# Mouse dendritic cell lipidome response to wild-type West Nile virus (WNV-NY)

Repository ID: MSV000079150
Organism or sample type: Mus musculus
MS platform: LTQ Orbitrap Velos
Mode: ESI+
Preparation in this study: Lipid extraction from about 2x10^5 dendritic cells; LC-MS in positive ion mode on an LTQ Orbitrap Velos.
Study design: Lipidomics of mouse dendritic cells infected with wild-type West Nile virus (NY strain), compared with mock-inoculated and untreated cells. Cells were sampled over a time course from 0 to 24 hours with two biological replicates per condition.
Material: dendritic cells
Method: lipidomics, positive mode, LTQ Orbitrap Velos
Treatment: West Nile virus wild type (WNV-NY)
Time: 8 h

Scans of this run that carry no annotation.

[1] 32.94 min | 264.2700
short, below 5%: [177.1918, 165.2004, 139.0965, 137.1522, 177.8450, 141.1660, 153.1855]
medium, 5-25%: [95.1254, 97.1342, 151.0982, 149.1078, 123.1505, 125.1344, 163.1863, 81.0996]
tall, above 25% of base peak: [247.2114]

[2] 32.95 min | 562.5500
medium, 5-25%: [527.7708, 552.2783, 518.3719, 431.2373, 421.9176, 506.2922, 321.3572, 462.4455, 553.1790, 205.0408, 560.1733, 263.1678, 464.2845, 517.5715, 139.1445, 502.5926, 442.1432, 249.0956, 446.3508, 329.3221, 484.4707, 499.1818, 532.5844]
tall, above 25% of base peak: [545.5052, 544.5486, 554.2587, 420.6910, 488.4467]

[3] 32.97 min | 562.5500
medium, 5-25%: [515.3432, 527.4551, 281.8170, 221.0984, 554.0092, 448.2536, 519.2656, 311.1428, 520.2610, 502.2416, 429.1891, 413.7191, 478.2525, 498.2849, 326.1907, 218.2197, 336.1918, 415.3039, 400.3913, 298.2946, 362.2036, 325.2301]
tall, above 25% of base peak: [544.4935, 545.5850, 341.2085, 280.2758, 245.2056, 534.3340]

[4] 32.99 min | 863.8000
medium, 5-25%: [577.6257, 723.2634, 581.0350, 845.4860, 606.6810, 566.6532, 604.6610, 819.1862, 575.4359, 609.5500, 538.6064, 855.1659, 847.5006, 833.6622, 669.2011, 565.6367, 834.5431, 806.4421, 429.1949]
tall, above 25% of base peak: [564.5844, 563.6815, 846.5629, 591.5695, 592.4888, 578.6357, 589.7103, 590.7173, 582.4491]

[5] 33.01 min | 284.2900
short, below 5%: [157.1422, 150.1301, 151.1566, 200.2220, 193.2227, 214.2174, 213.2344, 185.2382, 153.1572, 228.2338]
medium, 5-25%: [266.2780, 248.2482, 247.2240]
tall, above 25% of base peak: [267.2615, 249.2321]

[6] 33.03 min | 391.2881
short, below 5%: [374.2901]
medium, 5-25%: [113.1302, 285.2092, 133.0169, 261.1589, 167.0595, 177.1428, 89.0910, 373.3467, 329.3881, 347.4313]
tall, above 25% of base peak: [279.1399, 148.9389, 195.0711]

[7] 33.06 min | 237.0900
short, below 5%: [152.9907]
medium, 5-25%: [134.9799]
tall, above 25% of base peak: [195.0381, 116.9692]

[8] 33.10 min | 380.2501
short, below 5%: [116.9872]
medium, 5-25%: [98.9765]
tall, above 25% of base peak: [380.2512, 338.2404, 320.2296]

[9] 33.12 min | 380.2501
short, below 5%: [338.2192, 344.3120, 375.1319, 207.1931]
medium, 5-25%: [362.4194, 321.3182, 363.2388]
tall, above 25% of base peak: [320.2633]

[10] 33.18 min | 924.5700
medium, 5-25%: [888.9813, 587.2005, 712.6410, 641.0341, 902.4126, 879.3954, 245.2096, 770.9138, 623.8940, 180.0632]
tall, above 25% of base peak: [839.6099, 872.1453, 628.6667, 906.6615, 892.2285, 507.3347, 907.4978, 861.9160, 643.3164, 797.4519, 880.6610, 586.4562, 730.2321, 378.2755]

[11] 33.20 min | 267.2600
short, below 5%: [211.2034, 136.1797, 167.2084, 149.1709, 112.1284, 250.0283, 192.2299, 110.1233, 139.1783, 127.1478, 123.0834, 179.2171, 137.1478]
medium, 5-25%: [247.2843, 248.3016, 151.1554, 164.2129]
tall, above 25% of base peak: [249.2458]

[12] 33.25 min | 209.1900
short, below 5%: [137.1309, 181.2281, 153.1148, 173.2218, 168.0403, 191.9487, 127.0641]
medium, 5-25%: [111.1035, 149.1593, 109.1292, 135.1705, 121.1334, 123.0952, 151.1340, 167.1508]
tall, above 25% of base peak: [191.1447]

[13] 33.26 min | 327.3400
short, below 5%: [197.1638]
medium, 5-25%: [282.2780, 174.9940, 318.8121, 156.8008, 226.2609, 186.8716, 134.9912]
tall, above 25% of base peak: [98.9854]

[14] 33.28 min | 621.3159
short, below 5%: [565.2531, 377.0952, 147.1182, 213.1657, 159.0821, 243.1768, 244.9998, 193.0428, 295.1126, 321.0323, 241.1975, 189.1650, 397.0646, 297.1283, 231.0804, 241.0652, 197.1349, 121.1020, 281.1320]
medium, 5-25%: [433.1584, 509.1903, 271.2083, 279.1171, 335.1805, 223.0541, 453.1275, 215.1451]
tall, above 25% of base peak: [621.3164]

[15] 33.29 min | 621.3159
short, below 5%: [215.1016, 453.1166, 377.0672]
medium, 5-25%: [433.1481, 335.1469, 271.1437, 241.1591, 279.0094]
tall, above 25% of base peak: [565.2501, 509.1831]

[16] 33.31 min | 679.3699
medium, 5-25%: [591.4006, 619.5951, 547.3790, 659.8324, 634.8976, 645.3067, 487.2073, 382.2971, 614.8791, 621.9941, 416.9358, 491.3353, 174.9375, 535.4435, 618.6098, 436.2088, 588.3405, 533.3287, 483.5064, 590.6246, 339.2294]
tall, above 25% of base peak: [398.1931, 662.6238, 661.6217, 628.2712, 505.5186, 621.2329, 594.3176]

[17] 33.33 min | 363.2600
short, below 5%: [318.9615, 89.1007, 251.1187, 303.2906, 233.2493, 169.1346, 301.2726, 85.0850]
medium, 5-25%: [195.1233, 149.0366, 345.2581]
tall, above 25% of base peak: [247.0307, 99.0984, 265.0965]

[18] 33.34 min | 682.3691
short, below 5%: [599.7776, 253.1342, 199.0428, 212.1780, 245.7560, 95.1294, 225.8099, 234.0155, 226.7554, 202.9152, 213.1965, 161.1414, 268.1480, 252.9997]
medium, 5-25%: [637.3044, 393.0883, 337.0304]
tall, above 25% of base peak: [581.2477, 525.1844]

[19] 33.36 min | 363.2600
short, below 5%: [313.2870, 303.2605, 257.2111, 327.3355, 251.3182, 277.2813, 319.2175, 177.1038, 133.0729, 273.3245]
medium, 5-25%: [149.0265, 345.3599, 195.1310]
tall, above 25% of base peak: [247.0952, 99.0764, 265.1635]

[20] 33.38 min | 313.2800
short, below 5%: [281.3087, 125.1537, 225.1410, 263.2406, 255.2023, 205.1790, 147.1089, 215.2674]
medium, 5-25%: [95.0916, 83.1053, 81.0859, 137.0954, 213.1849, 221.1782, 267.2843, 285.3286, 241.2680, 227.1939, 111.1454, 151.1694]
tall, above 25% of base peak: [257.2523, 239.2180, 295.2993, 109.0870]

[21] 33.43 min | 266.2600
short, below 5%: [135.1623, 109.1447, 149.1130, 151.1046, 152.1415, 136.1020, 163.1233, 110.0784, 112.1151, 192.2331, 125.1353, 178.2095, 137.1506]
medium, 5-25%: [247.2477, 150.1303, 97.1174]
tall, above 25% of base peak: [248.2831]

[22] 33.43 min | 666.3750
short, below 5%: [433.1589, 215.1457, 223.0540]
medium, 5-25%: [565.2537, 335.1806, 279.1169, 271.2087, 453.1269]
tall, above 25% of base peak: [621.3162, 509.1899]

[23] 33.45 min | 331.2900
short, below 5%: [150.9494, 170.8697, 100.9894, 96.9864, 165.2026, 163.1687, 137.8259, 128.0384]
medium, 5-25%: [176.9908, 238.0536, 174.9934]
tall, above 25% of base peak: [98.9853, 108.0455]

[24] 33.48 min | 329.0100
short, below 5%: [173.1753, 310.3866, 255.1490, 147.1700, 251.9492, 287.3226, 187.0720, 295.3108, 297.2083]
medium, 5-25%: [311.2130, 268.2421, 174.9428, 286.3189, 176.8987, 267.1640, 269.2408]
tall, above 25% of base peak: [252.9893, 250.9502]

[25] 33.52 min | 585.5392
medium, 5-25%: [529.1605, 558.8387, 576.1127, 211.2035, 497.2749, 549.4771, 557.1974, 438.0189, 577.8721, 452.4171, 547.2970, 385.2688, 563.3566, 569.2830, 527.5551, 329.2958, 307.3486, 513.6013, 571.3776, 374.2092, 558.1382, 462.4373, 394.3923, 401.4333, 327.1942, 375.6702]
tall, above 25% of base peak: [568.4987, 567.4536]

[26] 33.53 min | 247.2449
short, below 5%: [97.1320, 229.1483, 179.1918]
medium, 5-25%: [95.1136, 205.1924, 109.0859, 137.1508, 81.0840, 219.2126, 123.1115, 107.0581]
tall, above 25% of base peak: [149.0891, 135.0938, 163.1348, 177.1037, 191.1647, 121.1164, 165.1795, 151.1031]

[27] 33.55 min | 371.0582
short, below 5%: [352.3530, 330.0801, 268.9464, 147.0751, 129.0590, 354.3635, 313.0782, 241.2354]
medium, 5-25%: [353.1156, 294.9696, 310.9632, 259.2390]
tall, above 25% of base peak: [329.0049, 355.0732, 194.9916]

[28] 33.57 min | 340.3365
short, below 5%: [226.1255, 193.2024, 312.1514, 155.1241, 227.9310, 247.0985, 137.1791, 305.3057, 320.1902, 235.0505, 283.3109, 186.0652, 172.0208, 313.2046, 138.0896, 197.0955, 244.1140, 122.0242]
medium, 5-25%: [269.2303, 76.1029, 324.1010, 295.2214, 280.0375, 304.2566, 298.1882, 281.1307]
tall, above 25% of base peak: [322.2592, 323.2314]

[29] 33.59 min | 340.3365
short, below 5%: [270.3138, 260.1859, 305.2768, 298.2824, 256.1375, 325.0955, 262.3074, 281.1410, 179.0722, 223.1881, 111.1109, 259.2207, 124.1555]
medium, 5-25%: [269.2552, 242.2664, 295.0912]
tall, above 25% of base peak: [322.3039, 323.2919]

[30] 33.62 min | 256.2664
medium, 5-25%: [221.1300, 196.1290, 180.0758, 142.0730, 195.1653, 175.1958, 214.1755, 200.1703, 87.1165, 242.2574, 135.1289, 197.2525, 116.1559, 151.0917]
tall, above 25% of base peak: [238.0845, 228.2548, 239.2461]

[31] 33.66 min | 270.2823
short, below 5%: [210.2590, 228.9904, 192.2116, 234.1458, 242.2453, 159.1854, 195.1680]
medium, 5-25%: [253.2465, 214.2159]
tall, above 25% of base peak: [158.1358, 252.2668]

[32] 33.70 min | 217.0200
short, below 5%: [131.0675]
medium, 5-25%: [144.9501, 175.1299, 129.0531, 106.9846, 158.0361, 183.2304, 185.1218, 189.1931]
tall, above 25% of base peak: [199.1151, 172.9969, 176.0207, 155.0556]

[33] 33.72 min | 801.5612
short, below 5%: [727.7356, 522.7487, 525.1233, 755.9113, 371.0280, 544.4053, 741.5421, 431.8778, 540.1648, 443.1945, 296.1183, 749.9744, 448.4341, 616.7068]
medium, 5-25%: [545.5365, 559.5885, 573.6530, 783.5197, 560.3695, 764.0017, 716.5485, 172.2017, 744.6097, 203.1028, 715.8986, 728.3459]
tall, above 25% of base peak: [219.1902, 784.5349]

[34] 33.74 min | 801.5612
short, below 5%: [586.5403, 572.7753, 537.2622, 345.2647, 727.1311, 203.1801, 504.1918, 532.3763, 558.7165, 717.4470, 643.4980, 781.2958]
medium, 5-25%: [573.6627, 728.4032, 782.7067, 543.8561, 544.8643, 757.6323, 765.3060, 699.4921, 559.5437, 743.4037, 720.7069, 741.4545]
tall, above 25% of base peak: [219.1250, 784.6238, 783.8369, 545.6282]

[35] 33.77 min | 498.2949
medium, 5-25%: [462.2999, 471.2862, 490.2711, 435.4153, 453.4128, 304.3109, 452.7690, 462.9340, 470.2112, 289.1139, 424.3170, 428.2684, 431.0818, 412.8607, 456.3299, 313.2216, 335.2744, 311.2608, 397.1667, 234.1805, 200.1548, 125.0831, 306.3614, 414.4395]
tall, above 25% of base peak: [217.0898, 481.4217, 480.4641, 443.2860]

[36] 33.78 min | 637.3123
short, below 5%: [469.1237]
medium, 5-25%: [637.3118, 393.0904, 337.0267]
tall, above 25% of base peak: [581.2490, 525.1852]

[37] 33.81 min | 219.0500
medium, 5-25%: [105.0458, 95.0502]
tall, above 25% of base peak: [219.0496, 141.0018]

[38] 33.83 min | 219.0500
short, below 5%: [183.1817, 105.0555]
medium, 5-25%: [121.1501, 159.0638, 77.0620, 191.1698, 93.1132, 133.1724, 123.0845]
tall, above 25% of base peak: [140.9139, 163.2144, 201.2072, 149.1892]

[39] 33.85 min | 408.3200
short, below 5%: [349.3033, 296.2021, 264.2831, 345.2069, 383.0456, 326.1999, 258.3097]
medium, 5-25%: [362.1812, 250.9947]
tall, above 25% of base peak: [363.2568, 390.4102, 348.2727]

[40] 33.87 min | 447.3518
short, below 5%: [362.1855, 401.4231, 427.2899, 305.2075, 388.4016, 374.3177, 360.4343, 384.9008, 409.7598, 402.8809, 397.4009, 167.9473, 438.4001, 346.3892, 303.3733, 391.3526]
medium, 5-25%: [148.9853, 430.3885, 411.7204, 387.2407, 404.2917, 440.3828, 432.1483]
tall, above 25% of base peak: [289.1411, 431.1360, 141.1238, 429.4723, 307.2917]

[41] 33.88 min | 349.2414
medium, 5-25%: [123.0397, 235.7507]
tall, above 25% of base peak: [149.0251, 299.2736, 153.9507, 109.1022, 220.1703]

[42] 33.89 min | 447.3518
short, below 5%: [335.1948, 419.1904, 339.4074, 229.0923, 399.3005, 383.1057]
medium, 5-25%: [430.4646, 148.9832, 387.2195, 438.0170, 402.4116, 243.0862, 373.3041, 363.2700, 390.4564, 391.0989, 375.4157, 432.1375, 337.2918, 281.3363, 405.1471, 313.3315, 256.1702]
tall, above 25% of base peak: [289.2378, 431.0824, 141.0372, 429.3422, 307.1450]

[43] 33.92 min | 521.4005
short, below 5%: [335.3666, 247.2820, 462.3038, 475.6665, 505.2231]
medium, 5-25%: [503.3466, 512.6068, 513.6034, 285.3338, 461.0908, 269.3084, 237.2426, 313.2820, 433.4299, 255.1162, 485.3994, 463.2696, 205.2361, 295.1410, 477.2707, 500.4452, 240.1870, 440.3410, 227.1374, 486.4116, 479.4957, 241.1367]
tall, above 25% of base peak: [504.3742]

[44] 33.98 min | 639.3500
short, below 5%: [395.0912, 330.3293, 315.0644, 189.1577, 307.0625, 94.9981, 138.8649, 92.0971, 216.8387, 256.7463]
medium, 5-25%: [582.2521, 527.1899, 526.1892]
tall, above 25% of base peak: [583.2538]

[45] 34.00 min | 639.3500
short, below 5%: [581.3892, 358.2459, 526.2479, 387.3245]
medium, 5-25%: [622.4713, 621.3285, 527.3120, 584.3815]
tall, above 25% of base peak: [583.3192, 582.3565]

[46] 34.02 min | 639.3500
short, below 5%: [584.5792, 433.2331, 527.3296, 595.4075, 540.0936, 539.2587, 358.4285]
medium, 5-25%: [622.3295, 621.0215]
tall, above 25% of base peak: [583.3149, 582.3578]

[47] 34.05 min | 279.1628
short, below 5%: [198.0349, 237.2385, 135.1712, 153.1518, 246.1223, 207.2187, 101.1024, 196.0234, 234.1399, 146.9811, 140.9227, 115.1576, 89.0298, 238.1695, 155.0647, 195.1558, 229.2504]
medium, 5-25%: [167.1260, 223.1298, 269.7483, 262.2221, 243.2519, 219.2015, 221.2432, 251.3024]
tall, above 25% of base peak: [205.0469, 261.2649, 149.0823]

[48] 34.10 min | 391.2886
short, below 5%: [346.2199, 251.0784, 374.3170, 347.2959, 321.3554, 355.1897, 261.9762]
medium, 5-25%: [166.9853, 113.1325, 195.0727, 373.2483, 261.0969, 156.0609, 133.0574, 89.0574, 177.1649, 285.2338]
tall, above 25% of base peak: [279.1094, 149.0043]

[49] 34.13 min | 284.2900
short, below 5%: [267.8834, 158.1572, 256.2224, 150.0633, 171.1437, 172.1862, 214.2016, 228.2518, 213.2188, 165.1064]
medium, 5-25%: [266.2178, 248.2440, 247.2233]
tall, above 25% of base peak: [267.2117, 249.2089]

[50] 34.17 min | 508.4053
medium, 5-25%: [397.0608, 167.0363, 244.0216, 412.3413, 272.0525, 305.3203, 183.8916, 135.1556, 103.0569]
tall, above 25% of base peak: [223.0543, 453.1274, 149.0248, 279.1185]

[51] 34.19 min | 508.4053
short, below 5%: [279.1126, 397.0970, 462.3641, 148.9972, 452.2895, 305.0252, 254.1406, 443.6848, 289.1847]
medium, 5-25%: [491.2728, 222.9579, 490.3055]
tall, above 25% of base peak: [445.2985, 453.1427, 307.1060, 463.2974]
